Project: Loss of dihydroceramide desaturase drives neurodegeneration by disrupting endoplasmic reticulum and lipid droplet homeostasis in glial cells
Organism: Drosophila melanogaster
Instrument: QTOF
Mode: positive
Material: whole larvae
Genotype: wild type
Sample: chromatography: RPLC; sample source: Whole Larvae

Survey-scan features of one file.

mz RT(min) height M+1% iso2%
288.228 1.83 1.8e3 - -
393.311 1.83 1.7e3 - -
198.185 1.83 1.7e3 - -
1016.419 1.83 1.5e3 - -
245.116 1.83 1.4e3 - -
185.115 1.84 4.0e3 - -
107.071 1.84 3.9e3 - -
89.060 1.84 3.9e3 - -
171.101 1.84 1.5e3 - -
264.181 1.85 5.8e3 - -
295.147 1.85 1.9e3 - -
348.275 1.85 1.5e3 - -
151.096 1.85 1.4e3 - -
308.208 1.85 1.3e3 - -
382.280 1.86 5.3e3 26 -
293.197 1.86 3.5e3 20 -
221.175 1.86 3.2e3 - -
310.223 1.86 2.2e3 - -
331.152 1.86 1.4e3 - -
654.387 1.86 1.3e3 - -
243.157 1.87 4.3e3 - -
387.235 1.87 2.1e3 - -
238.121 1.87 1.8e3 - -
328.249 1.87 4.5e3 29 -
315.178 1.87 2.8e3 28 -
135.084 1.87 1.7e3 - -
1117.954 1.87 1.4e3 - -
104.134 1.88 7.5e3 - -
389.252 1.88 5.3e3 27 -
265.201 1.88 4.8e3 20 -
367.269 1.88 3.8e3 - -
405.226 1.88 2.5e3 25 -
713.421 1.88 1.8e3 - -
282.228 1.88 1.7e3 - -
1120.359 1.88 1.3e3 - -
287.184 1.90 2.2e3 - -
466.175 1.90 1.4e3 - -
137.046 1.91 3.3e3 - -
249.168 1.91 1.4e3 - -
227.206 1.91 1.5e3 - -
320.257 1.92 1.7e3 - -
115.077 1.92 1.6e3 - -
425.136 1.93 4.0e3 31 -
387.181 1.93 3.4e3 - -
488.300 1.93 2.5e3 - -
324.229 1.93 1.5e3 - -
88.076 1.93 1.4e3 - -
123.090 1.94 2.2e3 - -
1118.057 1.94 2.1e3 - -
274.183 1.94 1.7e3 - -
1018.687 1.95 1.5e3 - -
147.076 1.96 6.1e3 - -
142.117 1.96 1.9e3 - -
82.913 1.96 1.4e3 - -
131.070 1.96 3.3e3 - -
95.085 1.96 1.7e3 - -
380.254 1.97 1.4e3 - -
330.264 1.98 6.4e3 22 -
440.322 1.98 5.3e3 27 -
447.291 1.98 1.6e3 - -
266.152 1.98 1.4e3 - -
261.110 1.99 4.8e3 - -
368.265 1.99 2.8e3 - -
189.113 1.99 2.0e3 - -
374.185 1.99 1.9e3 - -
163.075 2.00 2.5e3 - -
358.211 2.00 1.8e3 - -
233.174 2.00 1.7e3 - -
217.998 2.00 1.6e3 - -
274.156 2.00 1.5e3 - -
277.084 2.00 1.4e3 - -
463.267 2.01 1.5e3 - -
194.190 2.01 1.4e3 - -
425.312 2.01 1.4e3 - -
340.270 2.01 4.3e3 24 -
228.196 2.01 4.0e3 - -
323.242 2.01 1.7e3 - -
1016.782 2.01 1.5e3 - -
345.226 2.01 1.4e3 - -
206.190 2.01 1.4e3 - -
517.363 2.02 6.6e3 38 -
456.331 2.02 4.5e3 33 -
628.383 2.04 4.7e3 36 -
301.197 2.04 2.8e3 - -
279.216 2.04 2.2e3 - -
236.908 2.05 1.9e3 - -
324.288 2.05 1.8e3 - -
103.052 2.05 1.5e3 - -
446.242 2.06 8.7e3 - -
542.248 2.06 2.5e3 37 -
281.099 2.06 2.3e3 - -
123.052 2.06 2.1e3 - -
163.116 2.06 1.9e3 - -
448.233 2.06 1.8e3 48 -
129.053 2.06 1.8e3 - -
476.226 2.06 3.2e3 34 -
93.068 2.06 3.0e3 - -
447.253 2.06 2.5e3 - -
527.285 2.06 2.1e3 - -
1118.259 2.06 1.9e3 - -
